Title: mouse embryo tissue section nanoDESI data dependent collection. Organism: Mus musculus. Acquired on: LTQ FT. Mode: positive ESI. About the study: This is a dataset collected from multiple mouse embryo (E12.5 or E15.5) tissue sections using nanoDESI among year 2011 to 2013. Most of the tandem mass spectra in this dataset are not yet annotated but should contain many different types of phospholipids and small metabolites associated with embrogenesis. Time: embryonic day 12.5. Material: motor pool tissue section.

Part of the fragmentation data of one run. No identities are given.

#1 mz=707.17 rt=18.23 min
646.547 <100>
673.516 <84>
647.618 <64>
675.438 <55>
645.350 <53>
672.602 <49>
674.557 <34>
449.927 <31>
569.425 <30>
450.680 <30>
649.443 <27>
629.521 <24>
494.783 <24>
453.398 <21>
479.507 <21>
548.409 <20>
571.232 <18>
575.547 <16>

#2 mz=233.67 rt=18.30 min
96.932 <100>
174.107 <49>
215.039 <44>
187.133 <40>
84.971 <36>
165.018 <29>
173.047 <23>
86.025 <22>
201.250 <19>
175.043 <19>
189.112 <16>
216.172 <13>
171.043 <11>
145.153 <10>
177.182 <9>
161.038 <8>
162.077 <7>
176.151 <7>

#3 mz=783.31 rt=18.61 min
723.432 <100>
724.475 <33>
599.571 <27>
600.653 <10>
577.554 <3>

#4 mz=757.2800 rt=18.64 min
697.445 <100>
698.485 <31>
573.530 <21>
574.558 <8>
551.574 <4>

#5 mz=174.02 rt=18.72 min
156.132 <100>
59.953 <11>
158.115 <10>
115.123 <9>
102.993 <6>
105.142 <6>
114.081 <6>
130.063 <5>
128.001 <5>
131.143 <4>
144.031 <4>
85.000 <4>
86.091 <4>
127.071 <4>
147.002 <3>
72.045 <3>
135.094 <3>
129.060 <3>

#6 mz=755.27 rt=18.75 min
695.417 <100>
571.535 <31>
696.455 <29>
572.569 <9>

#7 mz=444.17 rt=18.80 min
399.228 <100>
400.261 <45>
413.240 <20>
401.246 <10>
427.308 <7>
415.428 <6>
414.404 <5>
383.322 <3>

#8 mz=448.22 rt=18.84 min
389.361 <100>
387.409 <74>
337.301 <59>
429.088 <56>
430.286 <54>
390.330 <54>
371.409 <46>
402.023 <37>
317.112 <36>
401.042 <36>
391.286 <35>
413.277 <32>
388.658 <31>
358.130 <26>
417.335 <24>
405.477 <21>
313.234 <21>
416.116 <20>

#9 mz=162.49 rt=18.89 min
60.030 <100>
103.022 <98>
102.087 <28>
85.009 <8>
104.028 <5>

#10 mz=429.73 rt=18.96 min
387.368 <100>
411.412 <33>
385.158 <31>
384.022 <29>
315.113 <25>
400.050 <24>
397.219 <20>
386.366 <20>
165.116 <19>
339.318 <18>
388.347 <15>
351.285 <12>
302.377 <12>
240.984 <11>
340.277 <11>
410.059 <11>
391.356 <11>
301.312 <10>

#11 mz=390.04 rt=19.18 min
331.212 <100>
343.076 <52>
357.344 <45>
344.171 <43>
359.440 <37>
371.451 <36>
329.304 <35>
313.375 <30>
299.282 <29>
321.183 <28>
321.990 <26>
303.145 <20>
277.142 <19>
225.181 <19>
353.243 <18>
346.126 <15>
345.144 <15>
312.293 <14>

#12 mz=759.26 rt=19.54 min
699.532 <100>
698.745 <22>
575.565 <12>
700.654 <7>
574.702 <6>

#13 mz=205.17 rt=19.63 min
130.122 <100>
146.995 <53>
129.108 <49>
85.075 <24>
145.125 <18>
112.043 <7>
188.165 <6>
86.097 <3>
144.141 <3>

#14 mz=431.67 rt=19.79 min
311.373 <100>
371.290 <41>
373.364 <28>
399.283 <22>
401.054 <20>
313.226 <16>
413.198 <13>
386.783 <13>
412.384 <12>
387.447 <10>
165.068 <9>
329.312 <8>
414.278 <8>
385.714 <7>
355.251 <7>
416.276 <7>
312.343 <7>
270.259 <7>

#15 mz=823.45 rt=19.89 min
763.484 <100>
762.797 <17>
764.482 <10>
754.530 <10>
735.427 <9>
639.370 <9>
765.466 <8>
779.529 <6>
568.398 <4>

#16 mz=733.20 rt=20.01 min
673.257 <100>
701.705 <26>
549.463 <17>
674.480 <16>
700.571 <12>
713.718 <8>
647.561 <8>
655.227 <8>
479.506 <8>
476.543 <7>
698.565 <7>
297.237 <6>
675.405 <5>
478.557 <5>
519.461 <4>
664.579 <4>
702.549 <4>
574.524 <4>

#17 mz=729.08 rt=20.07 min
669.500 <100>
670.488 <83>
545.365 <25>
546.456 <19>
668.761 <16>
524.593 <5>
523.601 <4>

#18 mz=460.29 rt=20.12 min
401.380 <100>
399.091 <42>
429.351 <34>
416.785 <33>
441.326 <30>
415.379 <24>
430.197 <23>
427.750 <23>
347.282 <23>
386.957 <22>
371.239 <16>
413.178 <16>
442.160 <15>
400.165 <13>
431.465 <13>
370.339 <12>
317.235 <12>
373.404 <12>

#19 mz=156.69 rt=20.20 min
112.073 <100>
109.996 <38>
79.017 <31>
85.088 <23>
139.102 <6>
96.993 <5>
125.094 <5>
137.895 <5>
72.037 <4>
123.897 <3>

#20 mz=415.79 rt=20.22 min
371.182 <100>
303.220 <79>
302.230 <53>
372.161 <40>
383.328 <25>
301.275 <25>
373.066 <17>
387.337 <14>
385.297 <12>
386.219 <10>
189.073 <8>
190.209 <8>
400.396 <7>
357.272 <7>
351.254 <6>
191.054 <6>
279.306 <5>
172.018 <5>

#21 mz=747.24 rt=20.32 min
703.475 <100>
687.491 <53>
704.450 <48>
605.654 <30>
688.531 <29>
686.715 <18>
715.649 <10>
478.552 <10>
463.224 <8>
714.856 <8>
563.225 <7>
606.675 <7>
623.543 <7>
563.988 <5>
481.281 <5>
564.769 <4>
669.413 <4>
476.693 <4>

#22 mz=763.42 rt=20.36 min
719.421 <100>
621.523 <48>
720.516 <41>
663.474 <20>
703.509 <17>
622.619 <15>
731.792 <15>
721.519 <12>
506.484 <10>
730.926 <9>
704.486 <8>
664.796 <6>
478.414 <6>
415.225 <6>
623.661 <5>
607.321 <5>
685.024 <5>
744.478 <5>

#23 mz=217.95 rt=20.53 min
200.166 <100>
159.075 <55>
85.027 <48>
156.969 <33>
129.170 <30>
201.251 <27>
185.147 <22>
158.141 <22>
146.061 <21>
199.182 <21>
156.166 <12>
175.176 <11>
88.094 <11>
102.106 <10>
171.088 <10>
189.046 <9>
144.089 <8>
147.147 <8>

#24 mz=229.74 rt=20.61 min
124.978 <100>
197.212 <65>
168.925 <29>
151.007 <25>
139.112 <25>
198.235 <24>
162.028 <23>
110.895 <23>
108.083 <19>
142.023 <18>
127.148 <18>
131.056 <17>
169.980 <16>
159.167 <13>
186.160 <12>
181.098 <10>
160.915 <8>
199.109 <8>

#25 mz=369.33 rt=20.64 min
325.327 <100>
337.166 <67>
241.222 <35>
351.417 <29>
309.264 <29>
301.937 <29>
326.121 <23>
352.333 <22>
222.115 <17>
281.322 <16>
323.151 <16>
296.210 <15>
353.165 <14>
254.941 <14>
333.997 <12>
311.099 <12>
233.119 <12>
341.163 <11>

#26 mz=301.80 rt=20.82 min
255.121 <100>
232.950 <48>
283.309 <46>
284.330 <39>
269.178 <34>
240.288 <30>
271.230 <29>
165.987 <25>
245.183 <20>
256.296 <17>
243.104 <16>
196.984 <16>
150.941 <15>
154.057 <14>
234.107 <13>
181.199 <11>
225.090 <11>
110.976 <11>

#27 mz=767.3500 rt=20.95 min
707.463 <100>
723.547 <68>
625.484 <54>
708.503 <44>
709.475 <29>
626.479 <20>
724.645 <20>
631.515 <8>
583.659 <7>
478.295 <7>
639.873 <7>
725.733 <6>
638.118 <6>
561.775 <6>
504.523 <6>
734.727 <5>
479.420 <5>
627.305 <4>

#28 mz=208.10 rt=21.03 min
163.078 <100>
191.073 <82>
190.059 <76>
149.052 <68>
140.039 <66>
148.029 <61>
137.087 <54>
176.127 <53>
122.904 <52>
147.070 <51>
150.123 <49>
175.109 <44>
151.050 <36>
134.926 <35>
164.210 <27>
189.171 <27>
145.101 <22>
69.021 <19>

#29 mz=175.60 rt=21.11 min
158.171 <100>
157.063 <79>
115.998 <49>
130.058 <35>
60.032 <30>
131.114 <20>
112.100 <16>
147.127 <15>
134.003 <14>
128.964 <13>
159.078 <8>
114.055 <6>
132.077 <6>
133.050 <4>
143.166 <4>
148.148 <4>
70.094 <4>
115.086 <3>

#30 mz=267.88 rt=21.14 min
209.140 <100>
223.135 <78>
181.164 <77>
194.909 <56>
207.138 <52>
193.219 <49>
235.158 <49>
200.007 <40>
224.195 <34>
163.145 <32>
249.168 <25>
208.139 <24>
222.210 <23>
140.973 <19>
179.121 <16>
182.182 <16>
114.901 <15>
211.164 <15>

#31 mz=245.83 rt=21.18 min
187.116 <100>
84.982 <73>
213.144 <41>
228.211 <39>
227.247 <27>
141.076 <21>
177.049 <18>
229.159 <15>
185.145 <14>
201.058 <13>
112.076 <12>
167.077 <11>
198.931 <11>
157.118 <10>
186.036 <10>
118.125 <10>
178.044 <9>
139.081 <8>

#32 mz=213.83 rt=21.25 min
181.071 <100>
129.102 <82>
196.181 <47>
195.124 <41>
135.937 <30>
169.104 <22>
153.156 <20>
85.089 <19>
182.081 <18>
139.047 <14>
130.152 <13>
100.997 <10>
96.978 <9>
155.133 <8>
134.919 <8>
136.930 <8>
156.027 <8>
113.139 <7>

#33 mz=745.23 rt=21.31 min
685.433 <100>
621.479 <42>
686.527 <29>
561.474 <5>
620.500 <4>
676.797 <4>
699.089 <4>
647.650 <4>
517.515 <4>

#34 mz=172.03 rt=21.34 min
154.048 <100>
153.012 <99>
139.139 <18>
137.158 <16>
110.052 <16>
125.056 <13>
127.083 <12>
111.068 <11>
155.080 <8>
163.021 <8>
103.003 <6>
99.065 <5>
84.902 <5>
101.129 <4>
114.894 <4>
123.997 <4>
108.035 <3>
74.088 <3>

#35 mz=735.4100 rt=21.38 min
703.708 <100>
675.508 <73>
702.538 <71>
478.272 <44>
716.576 <41>
700.420 <40>
477.356 <22>
676.600 <21>
533.409 <20>
452.541 <19>
480.320 <19>
589.581 <16>
717.825 <15>
592.128 <15>
441.472 <14>
587.859 <12>
496.432 <12>
636.698 <12>

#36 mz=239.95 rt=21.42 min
195.109 <100>
207.098 <59>
153.110 <47>
221.124 <39>
181.073 <19>
135.025 <12>
196.136 <12>
193.079 <12>
163.055 <11>
167.154 <11>
222.090 <11>
180.172 <10>
179.078 <10>
223.224 <10>
194.190 <10>
140.907 <9>
151.053 <8>
111.079 <8>

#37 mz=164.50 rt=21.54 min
121.002 <100>
120.034 <33>
146.958 <16>
92.969 <6>

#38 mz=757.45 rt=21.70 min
697.505 <100>
573.604 <16>
698.544 <14>
551.607 <4>
574.558 <4>

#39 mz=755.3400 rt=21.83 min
695.456 <100>
571.560 <26>
696.432 <25>
572.631 <7>
549.555 <3>

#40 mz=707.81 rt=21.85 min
672.366 <100>
674.515 <82>
675.598 <79>
647.378 <78>
571.572 <56>
587.476 <47>
561.094 <42>
661.232 <36>
664.016 <31>
479.245 <31>
673.327 <29>
464.412 <28>
649.675 <27>
689.699 <26>
523.587 <26>
467.529 <24>
609.455 <24>
662.642 <23>

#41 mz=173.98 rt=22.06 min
156.147 <100>
157.064 <51>
129.036 <16>
115.082 <10>
127.073 <9>
154.988 <8>
158.121 <8>
71.991 <7>
131.045 <7>
142.143 <5>
113.125 <5>
145.076 <4>
116.025 <4>

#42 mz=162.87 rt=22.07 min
103.092 <100>
59.966 <95>
102.060 <34>
85.031 <9>
104.052 <4>

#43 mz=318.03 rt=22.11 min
274.184 <100>
256.286 <38>
167.149 <32>
271.189 <26>
285.187 <17>
299.180 <16>
259.065 <11>
300.274 <10>
169.988 <9>
288.067 <9>
303.225 <7>
197.058 <6>
275.220 <6>
227.175 <5>
248.988 <5>
257.050 <4>
202.049 <4>
245.202 <4>

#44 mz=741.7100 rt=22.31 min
681.470 <100>
697.422 <68>
683.616 <20>
599.538 <19>
682.618 <14>
708.635 <6>
617.653 <5>
722.562 <5>
698.467 <5>
535.580 <5>
577.599 <4>
723.667 <4>
709.559 <4>
557.522 <3>
653.554 <3>

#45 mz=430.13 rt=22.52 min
387.339 <100>
383.058 <83>
361.925 <62>
371.265 <41>
411.226 <40>
386.706 <35>
317.251 <35>
388.447 <32>
421.045 <25>
360.876 <25>
353.428 <23>
384.021 <23>
394.134 <21>
397.386 <21>
393.349 <21>
411.848 <20>
354.378 <20>
363.158 <18>

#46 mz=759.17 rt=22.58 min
698.509 <100>
699.450 <49>
697.729 <20>
574.569 <16>
575.473 <6>
700.456 <6>
478.486 <4>
573.793 <4>
552.620 <4>

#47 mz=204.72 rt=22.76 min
130.129 <100>
129.084 <43>
85.027 <24>
188.153 <19>
145.168 <17>
113.124 <12>
90.974 <8>
158.057 <8>
187.131 <7>
111.950 <6>
136.027 <5>
159.154 <5>
131.155 <4>
119.109 <4>
176.169 <4>
172.096 <3>
162.179 <3>

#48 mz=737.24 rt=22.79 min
678.637 <100>
676.606 <79>
715.458 <77>
677.538 <72>
704.685 <47>
608.526 <40>
705.671 <36>
694.079 <29>
528.991 <28>
437.046 <28>
706.553 <27>
481.488 <25>
541.607 <25>
613.586 <24>
679.737 <23>
474.964 <22>
339.208 <22>
610.473 <21>

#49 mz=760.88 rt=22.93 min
700.465 <100>
729.553 <33>
699.676 <31>
478.421 <31>
701.470 <29>
523.502 <19>
504.432 <17>
743.413 <15>
717.521 <15>
727.610 <15>
728.544 <13>
577.505 <13>
713.741 <12>
633.509 <11>
576.674 <10>
619.683 <10>
724.397 <9>
718.560 <9>

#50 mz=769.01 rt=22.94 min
709.515 <100>
710.481 <30>
708.739 <14>
627.633 <14>
725.428 <11>
585.513 <7>
724.497 <7>
726.608 <6>
563.624 <5>
626.806 <5>
707.767 <4>

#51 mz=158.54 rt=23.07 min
89.093 <100>
90.919 <50>
71.999 <13>
141.127 <11>
84.102 <4>

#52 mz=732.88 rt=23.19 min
672.378 <100>
673.425 <61>
699.629 <46>
475.448 <22>
671.336 <19>
548.523 <18>
700.674 <16>
714.667 <10>
549.627 <9>
674.407 <8>
489.514 <8>
701.627 <8>
463.482 <7>
687.876 <7>
552.107 <7>
476.426 <7>
503.451 <7>
545.487 <6>

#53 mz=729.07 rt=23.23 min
669.503 <100>
670.484 <40>
545.547 <21>
668.670 <19>
546.627 <10>
544.795 <4>
523.708 <4>

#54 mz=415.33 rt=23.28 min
302.196 <100>
301.188 <43>
371.290 <11>
189.099 <11>
170.890 <6>
190.156 <5>
172.009 <5>
303.303 <5>

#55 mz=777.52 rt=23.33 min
733.409 <100>
717.327 <71>
745.614 <36>
718.657 <26>
735.547 <19>
717.955 <17>
522.560 <15>
595.430 <14>
652.933 <14>
478.335 <14>
734.712 <14>
593.461 <14>
758.622 <14>
719.725 <10>
635.062 <10>
744.463 <9>
746.590 <9>
521.703 <9>

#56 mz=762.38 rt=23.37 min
719.457 <100>
621.494 <56>
729.569 <39>
663.518 <24>
703.384 <21>
730.573 <17>
731.708 <11>
720.345 <10>
743.303 <10>
506.537 <9>
505.668 <9>
702.135 <8>
744.222 <8>
620.737 <7>
371.357 <6>
605.272 <6>
479.254 <6>
684.494 <6>

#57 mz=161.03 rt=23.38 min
100.978 <100>
103.115 <39>
102.097 <19>
83.021 <15>
116.084 <7>
143.001 <6>
130.043 <4>
72.007 <4>
85.041 <3>

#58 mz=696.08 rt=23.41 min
571.590 <100>
619.492 <100>
637.364 <89>
694.576 <71>
561.465 <61>
572.515 <43>
521.495 <32>
519.458 <31>
635.405 <31>
663.579 <27>
662.569 <26>
549.598 <23>
677.400 <23>
577.459 <22>
503.420 <21>
525.462 <17>
638.603 <16>
472.684 <15>

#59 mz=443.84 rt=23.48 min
399.276 <100>
400.317 <38>
413.221 <15>
401.366 <6>
414.336 <6>
415.372 <5>
427.244 <3>

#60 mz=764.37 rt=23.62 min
720.338 <100>
721.410 <69>
731.654 <47>
705.603 <38>
622.458 <30>
623.625 <29>
507.580 <29>
732.875 <26>
717.402 <25>
343.273 <25>
704.630 <24>
443.368 <19>
607.477 <18>
506.720 <16>
639.648 <16>
581.739 <16>
479.439 <16>
415.394 <14>

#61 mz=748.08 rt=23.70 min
715.655 <100>
704.564 <91>
623.503 <85>
465.388 <77>
463.493 <76>
624.578 <57>
688.541 <50>
462.844 <49>
687.433 <49>
705.514 <45>
729.662 <40>
703.494 <38>
714.560 <34>
716.785 <33>
519.426 <33>
728.861 <32>
689.525 <32>
493.249 <29>

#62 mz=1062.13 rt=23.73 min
782.561 <100>
756.613 <43>
749.601 <35>
783.634 <25>
717.677 <18>
784.552 <18>
1028.780 <17>
1019.813 <16>
754.478 <15>
780.594 <14>
699.583 <12>
973.271 <12>
1030.029 <12>
915.632 <11>
733.659 <11>
1043.193 <10>
775.478 <10>
785.966 <9>

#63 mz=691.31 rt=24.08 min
633.444 <100>
689.665 <81>
644.133 <62>
631.602 <58>
546.645 <46>
575.807 <41>
479.583 <36>
507.319 <35>
632.446 <35>
649.550 <33>
645.365 <32>
673.769 <31>
592.560 <30>
504.444 <29>
672.636 <28>
574.760 <27>
658.497 <27>
561.585 <26>

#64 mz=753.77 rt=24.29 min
695.382 <100>
571.489 <38>
693.487 <12>
549.562 <5>
569.535 <4>
570.852 <3>

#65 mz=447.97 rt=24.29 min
389.326 <100>
415.377 <42>
387.453 <31>
429.256 <26>
403.115 <23>
430.038 <17>
417.329 <16>
431.203 <16>
371.395 <14>
357.271 <14>
404.077 <11>
345.418 <11>
305.265 <11>
374.995 <10>
275.268 <9>
336.779 <9>
277.130 <9>
331.384 <9>

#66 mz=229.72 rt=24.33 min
125.087 <100>
211.255 <56>
197.021 <44>
185.017 <24>
132.083 <23>
168.940 <22>
111.040 <18>
126.995 <14>
154.921 <14>
138.981 <13>
201.869 <12>
183.973 <12>
161.031 <11>
169.885 <10>
116.056 <8>
171.060 <8>
161.975 <7>
203.120 <7>

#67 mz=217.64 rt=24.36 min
200.186 <100>
159.086 <47>
85.043 <43>
157.033 <34>
170.950 <32>
199.112 <30>
158.192 <30>
173.046 <19>
201.053 <18>
188.962 <16>
129.169 <16>
172.037 <13>
106.037 <10>
87.950 <9>
149.988 <8>
187.976 <7>
149.027 <7>
186.151 <7>

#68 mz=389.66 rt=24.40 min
331.351 <100>
371.426 <61>
357.282 <47>
292.267 <42>
329.349 <34>
345.268 <32>
370.720 <28>
356.432 <27>
372.376 <26>
328.409 <23>
343.231 <22>
322.108 <22>
332.240 <17>
235.001 <16>
323.853 <16>
321.065 <16>
305.017 <13>
277.186 <12>

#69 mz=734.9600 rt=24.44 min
674.323 <100>
703.526 <78>
701.577 <69>
675.281 <49>
702.528 <45>
479.547 <43>
699.815 <36>
687.984 <34>
456.326 <30>
478.403 <21>
334.298 <20>
589.707 <18>
716.654 <18>
598.838 <17>
715.609 <16>
617.698 <16>
717.608 <16>
649.781 <15>

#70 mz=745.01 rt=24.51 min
685.489 <100>
621.567 <59>
684.773 <53>
686.348 <18>
478.428 <16>
620.758 <11>
489.494 <10>
476.291 <8>
683.866 <7>
461.460 <7>
479.731 <6>
610.311 <6>
702.922 <5>
722.218 <5>
700.553 <5>
561.442 <5>
627.450 <5>
543.726 <5>

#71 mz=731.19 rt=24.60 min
670.448 <100>
671.412 <30>
546.469 <16>
669.600 <16>
547.501 <6>
524.531 <4>
545.423 <3>

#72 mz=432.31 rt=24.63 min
371.119 <100>
413.170 <73>
399.343 <69>
385.349 <67>
372.134 <43>
373.133 <41>
370.041 <37>
413.977 <30>
403.347 <28>
333.198 <25>
387.458 <25>
418.305 <24>
401.384 <23>
359.387 <23>
423.066 <21>
389.290 <21>
421.756 <21>
245.991 <20>

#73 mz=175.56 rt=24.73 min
157.102 <100>
158.128 <99>
116.146 <54>
59.987 <46>
130.024 <44>
128.884 <24>
130.984 <23>
147.167 <22>
112.035 <15>
159.133 <14>
132.037 <8>
69.968 <8>
114.040 <7>
134.105 <7>
117.020 <7>
148.010 <4>
140.133 <4>

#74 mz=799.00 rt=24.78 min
739.494 <100>
740.492 <41>
738.694 <23>
615.356 <4>
